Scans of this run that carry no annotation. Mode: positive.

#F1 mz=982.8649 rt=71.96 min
mz	965.8931	683.6261	685.6718	601.5531	947.9623	655.6859	629.4701	603.6326	659.7262	657.7261
Relative	100.0	54.3	30.3	27.0	14.4	10.4	9.5	9.1	6.9	5.2

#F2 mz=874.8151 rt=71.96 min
mz	184.0706	575.4941	577.5105	601.5064	185.0742	603.5276	95.0839	109.0997	135.1148	186.0747
Relative	100.0	59.2	20.4	17.9	17.1	15.9	11.4	9.4	7.6	6.7

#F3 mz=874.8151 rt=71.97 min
mz	847.1288	617.7151	577.6240	632.7910	631.7723	681.6593	633.8273	601.6140	606.6952	590.6857
Relative	100.0	76.6	57.0	52.0	47.1	47.0	44.8	44.6	35.7	32.3

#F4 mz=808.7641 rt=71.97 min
mz	790.8353	749.6731	780.1547	772.6327	789.7626	659.1182	597.2251	784.4977	451.4475	450.2277
Relative	100.0	61.8	52.9	48.2	38.3	36.2	29.9	29.0	25.2	21.9

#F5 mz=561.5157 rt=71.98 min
mz	245.2071	307.2463	263.1277	289.3266	281.2939	305.3516	279.3041	317.2776	225.2530	319.3003
Relative	100.0	64.8	58.5	42.2	39.8	30.8	28.0	25.9	25.4	23.9

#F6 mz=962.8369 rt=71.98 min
mz	311.2901	680.5569	100.1107	95.0846	658.5719	652.5301	959.1928	444.0259	331.7299	677.5359
Relative	100.0	23.2	14.2	13.6	12.7	11.1	8.6	8.5	8.4	8.4

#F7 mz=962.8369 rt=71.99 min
mz	679.5870	617.6682	945.9594	651.6104	680.6586	623.5279	682.7079	625.5914	681.7559	654.7277
Relative	100.0	55.9	55.5	42.3	29.6	29.3	25.4	22.7	21.3	21.2

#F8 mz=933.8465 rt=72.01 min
mz	916.8203	634.6724	633.6239	632.5918	605.6921	606.5131	660.6737	604.5775	607.6643	659.6357
Relative	100.0	87.0	84.7	61.8	46.2	32.2	31.0	30.6	23.6	22.5

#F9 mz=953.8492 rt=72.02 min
mz	913.7504	937.9918	669.7687	894.2371	727.7428	563.4534	603.6479	770.6753	390.0353	623.2592
Relative	100.0	77.8	73.6	58.6	54.2	47.5	42.8	41.4	36.8	33.4

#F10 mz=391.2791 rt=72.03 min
mz	279.1487	149.0367	373.3787	261.0163	197.1913	347.9130	299.0739	380.0258	267.0650	294.3082
Relative	100.0	42.5	32.8	16.1	7.3	7.0	6.8	6.3	6.1	5.7

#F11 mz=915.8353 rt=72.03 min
mz	184.0704	95.0846	97.1000	109.0999	121.0995	307.2943	107.0843	93.0689	135.1140	177.1669
Relative	100.0	36.9	29.3	23.3	17.9	16.8	13.8	13.5	12.4	10.6

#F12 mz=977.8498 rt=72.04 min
mz	959.6749	958.9167	588.5453	917.0994	933.9882	695.5946	865.9481	796.9015	667.6978	949.9875
Relative	100.0	88.4	84.8	80.4	77.8	71.8	71.6	64.1	60.4	53.3

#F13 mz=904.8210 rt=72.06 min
mz	605.5422	603.5258	631.5573	577.5118	95.0844	109.0999	579.5262	265.2492	97.1000	607.5583
Relative	100.0	57.9	38.3	28.2	27.2	19.5	18.9	17.2	13.9	13.9

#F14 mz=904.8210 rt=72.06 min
mz	605.6155	603.6085	631.6009	577.5829	579.5478	607.6575	887.9603	633.6479	575.6968	549.5276
Relative	100.0	63.7	31.9	29.9	27.4	18.2	16.3	11.7	9.6	3.2

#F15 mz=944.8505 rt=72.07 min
mz	645.5728	617.5420	631.5565	603.5258	95.0844	265.2489	109.0998	135.1150	97.1000	121.0996
Relative	100.0	51.1	42.0	28.0	26.7	23.2	19.0	16.0	15.0	13.6

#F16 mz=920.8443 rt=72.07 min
mz	621.5621	620.5597	311.2328	95.0844	647.5809	184.0707	592.5259	606.5460	593.5309	619.5527
Relative	100.0	85.2	83.5	67.0	65.3	56.7	55.9	53.4	52.8	45.0

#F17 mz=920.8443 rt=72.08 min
mz	592.5594	591.5796	903.8867	621.7206	311.2263	605.5364	638.7004	593.6711	902.9268	620.6758
Relative	100.0	59.0	34.8	33.2	26.1	23.9	22.9	21.2	21.0	20.0

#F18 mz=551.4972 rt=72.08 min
mz	551.4943	95.0844	109.0998	123.1152	239.2333	97.1000	137.1306	111.1153	439.1981	495.2592
Relative	100.0	87.9	59.5	33.4	31.2	28.2	15.9	10.5	9.0	7.8

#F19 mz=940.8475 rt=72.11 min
mz	184.0708	109.0999	95.0843	656.5623	97.1002	591.5524	315.2686	121.0989	107.0838	757.9834
Relative	100.0	26.5	25.0	18.8	17.6	12.8	11.3	10.2	10.1	10.1

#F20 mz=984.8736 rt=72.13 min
mz	95.0844	685.5978	109.0998	121.0996	135.1151	684.5901	687.6131	123.1152	657.5648	97.1000
Relative	100.0	86.7	62.9	47.2	44.9	40.3	39.5	37.3	32.2	30.6

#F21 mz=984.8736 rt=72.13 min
mz	967.9210	967.0496	685.6282	683.7059	687.6843	657.6740	949.9535	656.5740	601.6685	633.6700
Relative	100.0	21.7	19.3	11.6	7.6	7.3	7.1	6.0	5.8	5.6

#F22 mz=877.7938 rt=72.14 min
mz	95.0844	578.5143	109.0998	97.1000	121.0996	604.5294	135.1150	577.5106	265.2492	123.1152
Relative	100.0	85.6	67.8	43.2	42.6	42.3	40.2	38.8	36.6	30.5

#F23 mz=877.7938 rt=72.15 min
mz	578.5457	577.6058	604.5642	860.8728	603.5885	606.6447	550.5674	576.6892	575.6475	859.7372
Relative	100.0	44.1	36.2	17.9	17.0	5.1	4.1	3.8	3.6	3.6

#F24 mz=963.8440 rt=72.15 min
mz	947.8590	679.8379	617.5906	946.9912	311.3542	681.6478	283.2297	618.7262	683.6516	693.8488
Relative	100.0	48.8	47.3	45.1	39.6	36.9	31.6	29.2	28.6	28.4

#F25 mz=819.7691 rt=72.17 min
mz	257.2437	97.1000	111.1153	184.0704	563.5261	95.0844	551.4900	109.1001	123.1151	549.9893
Relative	100.0	32.1	18.1	14.5	10.2	8.2	7.3	6.0	5.1	3.5

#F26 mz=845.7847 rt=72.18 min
mz	97.0999	184.0705	111.1153	257.2436	95.0843	109.0998	265.2490	135.1150	121.0994	123.1151
Relative	100.0	82.2	66.2	57.8	41.8	37.0	22.0	21.1	19.5	19.5

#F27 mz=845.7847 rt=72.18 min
mz	589.5605	563.5615	577.5919	321.3495	603.5482	571.5687	617.6650	307.2689	591.7014	827.7882
Relative	100.0	72.2	19.5	8.4	4.6	3.3	2.8	2.1	1.5	1.4

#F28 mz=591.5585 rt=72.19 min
mz	97.1000	111.1154	95.0843	109.0998	98.1033	121.0996	112.1186	135.1148	123.1152	149.1302
Relative	100.0	46.3	37.9	24.0	20.6	14.3	13.2	12.2	10.2	6.4

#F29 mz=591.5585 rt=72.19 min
mz	308.3243	309.3452	290.2865	289.2467	265.2799	253.2555	135.1524	323.3771	149.1689	279.3425
Relative	100.0	68.6	64.4	43.2	38.6	23.8	19.5	18.2	17.8	17.4

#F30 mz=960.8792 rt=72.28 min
mz	95.0843	109.0998	97.1000	135.1149	121.0996	661.5931	660.5900	123.1151	633.5615	149.1304
Relative	100.0	66.7	56.8	42.9	37.2	31.1	30.4	29.4	25.4	23.7

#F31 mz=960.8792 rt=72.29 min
mz	648.7318	632.7469	660.9120	661.7333	943.9801	647.7570	676.6915	565.6539	603.7167	604.6683
Relative	100.0	86.9	77.9	75.5	55.8	54.8	33.5	30.1	29.9	28.6

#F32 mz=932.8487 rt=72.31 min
mz	633.5729	605.5419	659.5876	577.5106	95.0844	631.5566	109.0998	97.1000	265.2487	123.1153
Relative	100.0	94.9	79.7	62.2	36.5	33.3	27.9	20.3	19.8	16.8

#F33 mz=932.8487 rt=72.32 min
mz	605.5840	633.6149	577.5542	659.6378	631.6171	915.8782	549.5063	687.6499	603.5928	661.7378
Relative	100.0	98.0	59.6	58.6	35.7	35.5	12.3	7.7	6.1	5.9

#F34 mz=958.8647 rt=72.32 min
mz	659.5872	631.5565	603.5256	95.0844	265.2488	109.0998	577.5102	97.0999	135.1149	121.0995
Relative	100.0	50.7	37.1	22.4	20.3	16.8	14.2	13.0	11.9	11.3

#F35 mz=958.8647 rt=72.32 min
mz	659.6382	631.5861	941.9193	603.5834	577.5504	685.6392	575.6437	687.7228	923.9950	657.7236
Relative	100.0	56.2	42.4	39.4	13.7	11.7	9.2	8.5	3.3	2.8

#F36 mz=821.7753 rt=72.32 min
mz	565.5543	564.5336	563.5265	538.6024	539.5718	553.5838	552.6380	579.5779	537.4846	566.5452
Relative	100.0	68.0	29.0	15.9	15.4	14.4	12.0	10.8	10.4	5.1

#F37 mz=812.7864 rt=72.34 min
mz	794.8125	488.3925	756.1993	793.8052	730.6108	734.0895	672.8105	555.6856	680.3340	508.5922
Relative	100.0	94.2	88.6	80.8	50.4	49.7	47.7	46.5	33.6	30.4

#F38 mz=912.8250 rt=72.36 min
mz	628.6714	655.6954	627.5916	601.7350	656.6398	894.7438	600.5697	896.1185	658.7091	602.6578
Relative	100.0	63.0	50.3	42.8	40.3	37.8	37.3	36.2	22.1	18.1

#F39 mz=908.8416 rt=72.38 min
mz	184.0707	607.5497	635.5795	606.5447	634.5760	609.5634	608.5609	581.5335	95.0845	580.5305
Relative	100.0	41.3	35.6	34.8	28.5	22.3	21.6	17.7	15.9	13.7

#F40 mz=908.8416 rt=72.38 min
mz	607.5860	606.6184	635.6306	634.6727	608.5861	581.5791	609.6067	580.5870	579.5901	891.8475
Relative	100.0	85.1	67.5	50.0	43.4	39.8	39.7	37.5	35.3	31.7

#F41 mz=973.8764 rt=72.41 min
mz	936.2534	861.1639	426.3010	955.2316	607.6901	633.5349	935.2255	595.6902	853.5602	507.6583
Relative	100.0	88.5	64.5	60.1	59.9	54.4	51.0	48.7	47.9	40.7

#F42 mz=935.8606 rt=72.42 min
mz	635.6233	634.6863	636.6841	918.8719	607.5728	662.6770	608.5887	633.6078	661.6211	579.5544
Relative	100.0	97.5	91.7	88.6	73.6	60.6	53.7	51.6	51.5	50.1

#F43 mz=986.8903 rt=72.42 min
mz	687.6110	686.6071	604.5306	95.0844	605.5327	109.0999	135.1153	603.5236	121.0997	97.1001
Relative	100.0	66.3	44.4	40.6	30.3	25.3	23.2	21.6	21.1	18.7

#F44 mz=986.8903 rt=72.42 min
mz	687.6688	969.9596	686.6436	604.6115	605.6818	603.6147	685.6879	659.6462	688.6481	658.7014
Relative	100.0	87.4	64.2	35.3	24.5	23.7	20.2	13.4	12.9	12.5

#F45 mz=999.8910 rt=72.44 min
mz	980.9641	982.0536	983.0112	962.7502	686.7939	479.6999	631.9658	714.4586	392.4441	939.9613
Relative	100.0	84.8	34.3	29.5	28.9	26.0	25.5	24.7	23.4	22.1

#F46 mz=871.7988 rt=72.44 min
mz	184.0707	871.7939	97.1000	95.0844	109.0998	111.1155	185.0742	123.1151	135.1151	137.1304
Relative	100.0	18.0	16.9	16.2	15.0	10.8	9.3	7.1	5.3	5.3

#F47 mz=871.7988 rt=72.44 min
mz	615.6053	589.5987	853.8563	601.5587	629.5641	591.6550	563.5916	587.5964	603.7042	617.6024
Relative	100.0	81.2	59.5	59.2	57.8	22.7	20.0	19.4	16.1	12.0

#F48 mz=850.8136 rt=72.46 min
mz	578.5670	577.5359	552.5883	834.6425	551.6418	606.6992	793.5282	541.5885	572.9393	808.1826
Relative	100.0	58.8	27.8	21.5	20.4	13.7	9.1	6.3	5.3	4.4

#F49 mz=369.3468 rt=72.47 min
mz	369.3467	147.1148	161.1303	135.1150	109.0998	95.0844	149.1304	175.1456	215.1763	259.2385
Relative	100.0	44.3	39.1	34.3	26.3	22.8	18.8	16.7	15.7	14.6

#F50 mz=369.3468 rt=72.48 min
mz	243.2057	287.2609	259.3167	257.3058	369.3502	233.2501	273.3224	215.1707	203.2083	161.1627
Relative	100.0	68.9	63.0	59.3	56.3	46.0	44.8	43.5	41.9	38.8

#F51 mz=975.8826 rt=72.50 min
mz	958.2078	967.0262	959.0585	691.3619	808.0415	915.9152	914.7992	693.7048	688.6431	701.6357
Relative	100.0	52.5	42.3	37.5	37.3	35.0	34.6	25.6	24.8	23.5

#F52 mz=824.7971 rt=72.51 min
mz	184.0707	551.4948	670.2695	185.0739	139.9865	417.3098	124.9989	797.5655	442.0944	261.9017
Relative	100.0	11.0	3.7	3.7	3.7	3.7	3.4	3.3	3.2	3.1

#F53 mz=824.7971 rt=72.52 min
mz	806.7181	765.5092	184.0952	577.7519	551.8502	767.7971	807.6285	579.7788	317.2388	755.5977
Relative	100.0	93.9	84.1	72.2	69.1	61.0	55.3	54.9	49.3	41.9

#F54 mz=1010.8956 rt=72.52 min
mz	711.6192	713.6348	601.5109	95.0844	109.0998	121.0996	135.1150	629.5417	265.2490	123.1153
Relative	100.0	82.3	69.3	66.4	45.8	36.0	32.5	29.4	26.9	26.8

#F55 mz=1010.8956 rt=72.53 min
mz	993.9373	711.6370	713.6775	601.5012	993.2461	683.6387	975.9429	629.6478	627.6006	685.6765
Relative	100.0	39.8	26.8	23.0	14.0	10.3	10.1	9.4	8.8	8.8

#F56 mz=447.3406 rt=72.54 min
mz	377.3036	389.0351	289.1316	235.1981	347.3961	253.2367	412.3297	431.1656	367.6982	215.2196
Relative	100.0	97.6	92.9	90.6	87.9	83.9	83.3	65.5	64.0	61.5

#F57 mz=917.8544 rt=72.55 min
mz	95.0845	618.5428	184.0719	109.0999	546.0495	182.8377	556.2010	154.1118	887.0350	681.7618
Relative	100.0	81.8	53.0	49.2	30.5	29.9	29.4	28.1	27.7	27.5

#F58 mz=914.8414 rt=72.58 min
mz	897.9280	896.9894	641.4805	629.5826	565.6366	657.6838	630.7100	615.7769	563.6737	631.4926
Relative	100.0	17.7	16.6	14.7	12.5	11.4	10.2	9.8	9.2	9.1

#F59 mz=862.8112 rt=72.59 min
mz	577.5418	845.8718	591.7833	605.5662	725.7789	610.3695	493.2948	580.7260	845.1044	575.5233
Relative	100.0	53.1	47.4	42.4	41.6	37.9	35.9	31.5	23.3	15.5

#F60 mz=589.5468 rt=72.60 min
mz	273.1860	307.3677	289.3357	245.2867	135.0775	263.2793	309.3664	247.2994	207.1500	253.2813
Relative	100.0	91.5	81.8	39.1	36.5	28.9	28.4	26.9	20.7	19.4

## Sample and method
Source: Homo sapiens
Instrument: LTQ Orbitrap Velos
Strain: Calu-3
Material: cultured lung cells, lipid extract
Method: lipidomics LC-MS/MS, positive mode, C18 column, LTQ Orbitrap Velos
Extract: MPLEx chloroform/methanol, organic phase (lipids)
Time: 24 h
Treatment: mock infection
Data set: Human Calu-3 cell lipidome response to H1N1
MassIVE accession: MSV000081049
